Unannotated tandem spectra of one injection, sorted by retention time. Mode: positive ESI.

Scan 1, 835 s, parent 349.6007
BIG PEAKS (> 30 %): 174.1288 / 297.2079 / 313.2756 / 331.2863 / 347.2210. MID-SIZE PEAKS (5–30 %): 175.1322 / 176.9696 / 247.2073 / 279.2336 / 317.2130 / 347.2497.

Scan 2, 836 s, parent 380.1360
BIG PEAKS (> 30 %): 174.1287 / 277.2178 / 307.2286 / 309.2442 / 331.2287 / 378.2715. MID-SIZE PEAKS (5–30 %): 176.9695 / 293.2128 / 349.2360 / 378.2347.

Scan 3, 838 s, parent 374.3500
BIG PEAKS (> 30 %): 279.2336 / 293.2129 / 325.2393. MID-SIZE PEAKS (5–30 %): 189.1133 / 203.1290 / 217.1448 / 229.1965 / 231.2121 / 247.2071 / 249.2228 / 275.2022 / 280.2369 / 281.2492 / 294.2163 / 307.2286 / 311.2235 / 326.2426 / 349.2370 / 357.2657 / 360.2767 / 365.2321 / 371.2816.

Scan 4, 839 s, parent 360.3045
BIG PEAKS (> 30 %): 247.2072 / 279.1971 / 297.2078 / 311.2235 / 325.2392. MID-SIZE PEAKS (5–30 %): 174.1288 / 185.0819 / 189.1133 / 203.1290 / 261.1866 / 265.2177 / 277.2179 / 280.2369 / 281.2130 / 291.2334 / 293.2128 / 294.2162 / 298.2112 / 309.2442 / 312.2269 / 326.2427 / 349.2368.

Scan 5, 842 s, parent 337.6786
BIG PEAKS (> 30 %): 275.2023 / 277.2179 / 279.2336 / 289.2178 / 307.2286 / 335.2210. MID-SIZE PEAKS (5–30 %): 176.9695 / 177.1284 / 179.0924 / 203.1291 / 263.2021 / 287.2023 / 305.2130.

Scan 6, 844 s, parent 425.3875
BIG PEAKS (> 30 %): 329.1615 / 363.2319 / 365.1956 / 393.2636 / 395.2430 / 404.2386 / 423.2741. MID-SIZE PEAKS (5–30 %): 202.1192 / 271.2285 / 281.2129 / 285.2443 / 325.2394 / 339.2526 / 366.1991 / 373.2607 / 389.3116 / 390.2874 / 391.2912 / 395.2825 / 404.2308 / 405.2097 / 423.3110.

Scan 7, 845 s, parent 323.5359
BIG PEAKS (> 30 %): 193.1235 / 291.1972. MID-SIZE PEAKS (5–30 %): 153.0919 / 179.1077 / 194.1268 / 203.1290 / 245.1914 / 273.1865 / 292.2006 / 293.2129. SMALL PEAKS (≤ 5 %): 171.1026 / 177.1285 / 246.1948.

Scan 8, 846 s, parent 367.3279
BIG PEAKS (> 30 %): 193.1235. MID-SIZE PEAKS (5–30 %): 153.0919 / 203.1290 / 273.1865 / 292.2007 / 365.2320 / 365.2683. SMALL PEAKS (≤ 5 %): 179.1078.

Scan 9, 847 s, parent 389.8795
BIG PEAKS (> 30 %): 171.1390 / 293.2493 / 307.2285 / 323.2599 / 339.2549 / 359.2448. MID-SIZE PEAKS (5–30 %): 161.0818 / 187.1340 / 193.1235 / 213.1862 / 225.1499 / 257.1763 / 291.2336 / 294.2526 / 309.2079 / 321.2443 / 323.2236 / 340.2583 / 341.2342 / 355.2863 / 371.2813 / 373.2606.

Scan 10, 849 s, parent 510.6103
BIG PEAKS (> 30 %): 313.2755 / 331.2863. MID-SIZE PEAKS (5–30 %): 314.2789 / 332.2897.

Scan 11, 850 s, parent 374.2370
BIG PEAKS (> 30 %): 293.2129 / 311.2235 / 313.2756 / 325.2393. MID-SIZE PEAKS (5–30 %): 187.1464 / 275.2022 / 294.2162 / 312.2269 / 326.2426 / 341.2708 / 363.2528. SMALL PEAKS (≤ 5 %): 323.2599.

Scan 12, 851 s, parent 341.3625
BIG PEAKS (> 30 %): 313.2755. MID-SIZE PEAKS (5–30 %): 263.2385 / 291.2336 / 309.2443 / 311.2236 / 325.2392 / 339.2525.

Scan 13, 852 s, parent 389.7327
BIG PEAKS (> 30 %): 307.2286 / 339.2549. MID-SIZE PEAKS (5–30 %): 289.2179 / 293.2493 / 308.2319 / 313.2756 / 321.2443 / 340.2583 / 371.2814. SMALL PEAKS (≤ 5 %): 271.2072 / 341.2343.

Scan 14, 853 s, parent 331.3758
BIG PEAKS (> 30 %): 299.2022 / 313.2756 / 329.2107. MID-SIZE PEAKS (5–30 %): 176.9694 / 215.1442 / 231.1604 / 294.2526 / 295.2648 / 321.2447.

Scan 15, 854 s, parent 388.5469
BIG PEAKS (> 30 %): 293.2493 / 307.2286 / 339.2550. MID-SIZE PEAKS (5–30 %): 197.1548 / 243.2122 / 261.2229 / 263.2385 / 289.2179 / 294.2526 / 295.2650 / 308.2319 / 321.2444 / 325.2393 / 340.2584 / 371.2814 / 380.3394 / 385.2949 / 386.2981. SMALL PEAKS (≤ 5 %): 245.2279 / 357.2658.

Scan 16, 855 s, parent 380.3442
BIG PEAKS (> 30 %): 195.1239 / 339.2550. MID-SIZE PEAKS (5–30 %): 196.1272 / 339.2505 / 339.2603 / 363.3125 / 371.2815. SMALL PEAKS (≤ 5 %): 177.1132 / 263.2384 / 374.2925.

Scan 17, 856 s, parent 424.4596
BIG PEAKS (> 30 %): 239.1503. MID-SIZE PEAKS (5–30 %): 195.1238 / 240.1537 / 381.2635 / 407.3390 / 422.2619. SMALL PEAKS (≤ 5 %): 177.1132.

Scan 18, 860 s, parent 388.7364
BIG PEAKS (> 30 %): 203.1290 / 261.2229 / 293.2493 / 305.2705 / 307.2287 / 339.2550. MID-SIZE PEAKS (5–30 %): 197.1184 / 197.1548 / 215.1291 / 229.1448 / 243.2122 / 245.2279 / 263.2385 / 294.2526 / 295.2650 / 322.2972 / 325.2393 / 327.2524 / 340.2584 / 371.2779 / 381.3428 / 386.2982.

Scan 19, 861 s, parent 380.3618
BIG PEAKS (> 30 %): 195.1239. MID-SIZE PEAKS (5–30 %): 196.1272 / 293.2493 / 294.2527 / 339.2551 / 349.2971 / 363.3126 / 371.2789. SMALL PEAKS (≤ 5 %): 177.1132 / 190.1259 / 223.1190 / 305.2706.

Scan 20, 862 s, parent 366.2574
BIG PEAKS (> 30 %): 195.1239 / 349.2969. MID-SIZE PEAKS (5–30 %): 177.1132 / 196.1272 / 243.2333 / 293.2493 / 350.3002 / 364.2558.

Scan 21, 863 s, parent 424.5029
BIG PEAKS (> 30 %): 195.1239 / 239.1503 / 379.2478. MID-SIZE PEAKS (5–30 %): 240.1539 / 293.2493 / 349.2968 / 365.2318 / 371.2791 / 407.3391 / 408.3421 / 422.2986.

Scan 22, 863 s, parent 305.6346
BIG PEAKS (> 30 %): 273.2076. MID-SIZE PEAKS (5–30 %): 177.1648 / 187.1492 / 195.1239 / 195.1755 / 205.1600 / 239.1504 / 255.1970 / 274.2110 / 275.2021. SMALL PEAKS (≤ 5 %): 151.0974 / 257.1913.

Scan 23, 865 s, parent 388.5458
BIG PEAKS (> 30 %): 293.2493 / 307.2286 / 339.2550. MID-SIZE PEAKS (5–30 %): 183.1027 / 189.1133 / 197.1548 / 215.1291 / 243.2122 / 245.2278 / 255.1970 / 261.2228 / 263.2385 / 279.2335 / 289.2179 / 294.2526 / 295.2650 / 308.2319 / 321.2444 / 325.2393 / 340.2583 / 341.2343 / 371.2814.

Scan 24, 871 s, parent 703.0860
BIG PEAKS (> 30 %): 512.5065 / 513.5100. MID-SIZE PEAKS (5–30 %): 170.8365 / 269.2491 / 494.4960 / 514.4495 / 514.5132 / 528.5015 / 684.5447. SMALL PEAKS (≤ 5 %): 219.2120 / 529.5046.

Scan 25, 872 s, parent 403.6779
BIG PEAKS (> 30 %): 307.2650 / 321.2443 / 335.2600 / 353.2706. MID-SIZE PEAKS (5–30 %): 157.0868 / 201.1498 / 215.1656 / 229.1812 / 275.2385 / 303.2336 / 305.2493 / 308.2683 / 309.2806 / 317.2494 / 336.2633 / 337.2757 / 338.2791 / 339.2550 / 354.2740 / 369.3022 / 385.2971 / 386.3005.

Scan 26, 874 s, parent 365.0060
BIG PEAKS (> 30 %): 363.2526 / 363.2890. MID-SIZE PEAKS (5–30 %): 176.9695 / 251.0483 / 307.2261 / 335.2599.

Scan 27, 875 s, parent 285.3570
BIG PEAKS (> 30 %): 217.1964 / 235.2071 / 238.2180 / 271.2284. MID-SIZE PEAKS (5–30 %): 149.1334 / 151.1127 / 151.1490 / 153.1283 / 161.1335 / 165.1284 / 175.1492 / 179.1441 / 189.1649 / 193.1598 / 193.1963 / 207.2120 / 218.1998 / 225.2226 / 236.2104 / 239.2213 / 253.2177 / 272.2318.

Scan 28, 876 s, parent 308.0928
BIG PEAKS (> 30 %): 151.1127 / 161.1334 / 179.1441 / 241.1965 / 259.2072 / 277.2179. MID-SIZE PEAKS (5–30 %): 149.1334 / 159.1178 / 163.1127 / 171.1179 / 173.1335 / 175.1492 / 185.1336 / 193.1599 / 217.1964 / 231.2122 / 235.2071 / 253.2177 / 271.2284 / 272.2318 / 275.2022 / 278.2213.

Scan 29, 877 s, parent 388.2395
BIG PEAKS (> 30 %): 307.2286 / 325.2393 / 339.2550. MID-SIZE PEAKS (5–30 %): 176.0928 / 289.2179 / 308.2319 / 326.2426 / 337.2757 / 340.2583. SMALL PEAKS (≤ 5 %): 179.1441 / 305.2493.

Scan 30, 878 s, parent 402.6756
BIG PEAKS (> 30 %): 321.2443 / 353.2707. MID-SIZE PEAKS (5–30 %): 201.1497 / 303.2336 / 307.2650 / 322.2476 / 335.2600 / 337.2757 / 354.2740 / 355.2499 / 385.2971. SMALL PEAKS (≤ 5 %): 285.2229 / 339.2549.

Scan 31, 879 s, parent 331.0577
BIG PEAKS (> 30 %): 176.9695 / 201.1497 / 285.2228 / 307.2650 / 322.2477 / 329.2105.

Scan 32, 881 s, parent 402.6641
BIG PEAKS (> 30 %): 285.2442 / 321.2443 / 353.2707. MID-SIZE PEAKS (5–30 %): 201.1497 / 201.1619 / 303.2336 / 307.2262 / 307.2650 / 308.2684 / 322.2477 / 335.2601 / 339.2551 / 354.2741 / 355.2500 / 365.2683 / 385.2971 / 388.3081 / 391.2901. SMALL PEAKS (≤ 5 %): 277.2542.

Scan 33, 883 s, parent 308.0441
BIG PEAKS (> 30 %): 277.2179. MID-SIZE PEAKS (5–30 %): 149.1334 / 153.0919 / 161.1334 / 163.1491 / 171.1178 / 173.1335 / 175.1492 / 185.1336 / 189.1285 / 199.1493 / 203.1290 / 207.1392 / 217.1964 / 221.1549 / 231.2121 / 241.1965 / 259.2072 / 278.2212. SMALL PEAKS (≤ 5 %): 151.1127 / 185.1183.

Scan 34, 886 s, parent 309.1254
BIG PEAKS (> 30 %): 277.2179 / 285.2442 / 307.2261. MID-SIZE PEAKS (5–30 %): 149.1334 / 151.1127 / 153.0919 / 161.1334 / 163.1491 / 171.1178 / 173.1336 / 175.1492 / 177.1648 / 185.1336 / 203.1290 / 217.1965 / 231.2121 / 241.1964 / 253.2177 / 259.2072 / 275.2022 / 278.2213 / 298.3486.

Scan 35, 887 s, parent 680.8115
BIG PEAKS (> 30 %): 245.1398 / 483.3708. MID-SIZE PEAKS (5–30 %): 161.1245 / 285.2440 / 307.2263 / 313.2756 / 379.2476 / 484.3742 / 485.3775 / 501.3813 / 502.3848 / 606.3556. SMALL PEAKS (≤ 5 %): 314.2788.

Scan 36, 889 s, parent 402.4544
BIG PEAKS (> 30 %): 307.2649 / 321.2443 / 339.2550 / 353.2707. MID-SIZE PEAKS (5–30 %): 211.1705 / 213.1498 / 217.1447 / 225.1862 / 241.2177 / 245.2278 / 257.2279 / 263.2386 / 275.2386 / 277.2542 / 303.2337 / 308.2682 / 309.2806 / 322.2476 / 335.2599 / 340.2584 / 354.2740 / 385.2971.

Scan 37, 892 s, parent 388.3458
BIG PEAKS (> 30 %): 307.2286 / 325.2393 / 339.2550. MID-SIZE PEAKS (5–30 %): 289.2179 / 308.2319 / 326.2426 / 340.2583 / 371.2814. SMALL PEAKS (≤ 5 %): 337.2757.

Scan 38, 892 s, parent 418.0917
BIG PEAKS (> 30 %): 203.1290 / 245.1762 / 325.2392 / 339.2550 / 387.2763. MID-SIZE PEAKS (5–30 %): 185.1183 / 204.1323 / 217.1447 / 227.1655 / 231.1605 / 246.1796 / 279.2335 / 307.2286 / 321.2806 / 326.2425 / 335.2601 / 340.2582 / 349.2758 / 367.2864 / 369.2658 / 388.2796 / 401.2920.

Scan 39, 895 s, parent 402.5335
BIG PEAKS (> 30 %): 307.2649 / 321.2443 / 353.2707. MID-SIZE PEAKS (5–30 %): 189.1132 / 211.1706 / 225.1862 / 275.2386 / 277.2542 / 293.2493 / 303.2336 / 308.2683 / 309.2807 / 322.2477 / 323.2056 / 335.2600 / 339.2550 / 351.2914 / 354.2740 / 355.2321 / 355.2499 / 385.2971 / 400.3138.

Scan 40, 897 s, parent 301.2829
BIG PEAKS (> 30 %): 191.1806 / 201.1650 / 209.1913 / 287.2234. MID-SIZE PEAKS (5–30 %): 173.1335 / 192.1839 / 202.1684 / 210.1946 / 219.1756 / 237.1863 / 241.2177 / 255.1969 / 269.2127 / 288.2267 / 299.3520.

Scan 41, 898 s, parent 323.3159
BIG PEAKS (> 30 %): 201.1650 / 209.1913 / 287.2234 / 321.2418. MID-SIZE PEAKS (5–30 %): 176.9695 / 219.1755 / 288.2267 / 291.2334 / 298.3488 / 313.2755.

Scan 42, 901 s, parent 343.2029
BIG PEAKS (> 30 %): 341.2682. MID-SIZE PEAKS (5–30 %): 155.1076 / 169.1233 / 187.1340 / 201.1497 / 261.2229 / 279.2335. SMALL PEAKS (≤ 5 %): 203.1290.

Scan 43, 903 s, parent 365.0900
BIG PEAKS (> 30 %): 341.2683.

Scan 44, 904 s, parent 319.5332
BIG PEAKS (> 30 %): 151.0974. MID-SIZE PEAKS (5–30 %): 152.1008 / 183.1361 / 187.1340 / 195.1239. SMALL PEAKS (≤ 5 %): 155.1076.

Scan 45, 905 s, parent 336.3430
BIG PEAKS (> 30 %): 151.0974 / 319.2862. MID-SIZE PEAKS (5–30 %): 152.1008 / 257.2490 / 303.2336 / 320.2896.

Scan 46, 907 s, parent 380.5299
BIG PEAKS (> 30 %): 195.1239 / 341.2684 / 363.3127. MID-SIZE PEAKS (5–30 %): 177.1132 / 257.2491 / 336.3130 / 364.3160. SMALL PEAKS (≤ 5 %): 319.2862.

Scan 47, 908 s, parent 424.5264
BIG PEAKS (> 30 %): 407.3390. MID-SIZE PEAKS (5–30 %): 177.1132 / 239.1503 / 257.2491 / 301.2754 / 336.3130 / 364.3160 / 365.2683 / 386.2980 / 408.3424 / 422.2982.

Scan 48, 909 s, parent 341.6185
BIG PEAKS (> 30 %): 157.1596 / 171.1026 / 177.1132 / 189.1132 / 233.2278 / 239.1504 / 243.2122 / 261.2229 / 279.2335. MID-SIZE PEAKS (5–30 %): 176.9695 / 217.1269 / 257.2491 / 277.2177 / 280.2368 / 291.2333 / 307.2287 / 311.2599 / 336.3129.

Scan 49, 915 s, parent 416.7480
BIG PEAKS (> 30 %): 321.2807 / 335.2599 / 367.2864. MID-SIZE PEAKS (5–30 %): 169.1234 / 176.9695 / 183.1390 / 201.1497 / 245.1759 / 309.2444 / 317.2493 / 319.2648 / 322.2839 / 336.2631 / 349.2758 / 351.2914 / 353.2705 / 365.3069 / 368.2897 / 369.2657 / 383.3177 / 399.3127 / 415.0450.

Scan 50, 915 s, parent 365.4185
BIG PEAKS (> 30 %): 264.2420 / 279.2335 / 311.2598 / 363.2527. MID-SIZE PEAKS (5–30 %): 176.9695 / 321.2803 / 328.2947 / 333.2447.

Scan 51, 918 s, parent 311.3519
BIG PEAKS (> 30 %): 261.2229 / 279.2335. MID-SIZE PEAKS (5–30 %): 149.0970 / 149.1334 / 153.0919 / 153.1283 / 159.1178 / 161.1335 / 163.1491 / 167.1077 / 173.1335 / 177.1285 / 181.1234 / 187.1493 / 219.2120 / 231.2121 / 233.2278 / 243.2122 / 244.2155 / 251.2385 / 262.2262 / 280.2369.

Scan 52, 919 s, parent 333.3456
BIG PEAKS (> 30 %): 279.2335 / 311.2599. MID-SIZE PEAKS (5–30 %): 173.1335 / 176.9695 / 233.2278 / 301.2392 / 303.2337 / 331.2263. SMALL PEAKS (≤ 5 %): 151.0974 / 327.2917.

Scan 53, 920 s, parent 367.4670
BIG PEAKS (> 30 %): 279.2336 / 311.2599 / 333.2416. MID-SIZE PEAKS (5–30 %): 176.9695 / 207.1004 / 280.2368 / 319.2647 / 333.2467 / 334.2450 / 365.1873 / 365.2684.

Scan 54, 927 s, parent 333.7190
BIG PEAKS (> 30 %): 176.9695 / 253.1790 / 255.2332 / 303.2335.

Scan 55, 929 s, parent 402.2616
BIG PEAKS (> 30 %): 321.2443 / 339.2550 / 353.2707. MID-SIZE PEAKS (5–30 %): 303.2337 / 319.2652 / 322.2477 / 333.2808 / 340.2583 / 351.2914 / 354.2741.

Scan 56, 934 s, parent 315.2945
BIG PEAKS (> 30 %): 205.1963 / 223.2070 / 301.2391. MID-SIZE PEAKS (5–30 %): 149.1334 / 206.1997 / 215.1807 / 224.2103 / 233.1914 / 251.2021 / 255.2334 / 283.2285 / 302.2425. SMALL PEAKS (≤ 5 %): 151.1127 / 269.2127.

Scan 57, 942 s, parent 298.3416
BIG PEAKS (> 30 %): 176.9694 / 204.6478.

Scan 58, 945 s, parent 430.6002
BIG PEAKS (> 30 %): 349.2758 / 381.3022. MID-SIZE PEAKS (5–30 %): 187.1341 / 201.1498 / 233.1217 / 293.2491 / 297.2805 / 331.2650 / 333.2808 / 335.2964 / 337.2758 / 350.2791 / 355.2853 / 363.2915 / 365.3070 / 367.2863 / 369.3022 / 382.3054 / 383.3178 / 397.3337 / 413.3286 / 421.2951.

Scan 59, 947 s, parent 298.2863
BIG PEAKS (> 30 %): 149.1333 / 163.1491 / 247.2435 / 265.2542. MID-SIZE PEAKS (5–30 %): 149.1744 / 167.1440 / 176.9695 / 177.1649 / 191.1805.

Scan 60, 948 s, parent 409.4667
BIG PEAKS (> 30 %): 298.3486 / 407.2790. MID-SIZE PEAKS (5–30 %): 176.9695 / 247.2434 / 299.3520 / 407.3153.

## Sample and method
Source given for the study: environmental samples
Material: algae extract 15% in marine DOM
Extract: PPL solid-phase extraction
Method: laboratory 23
Project: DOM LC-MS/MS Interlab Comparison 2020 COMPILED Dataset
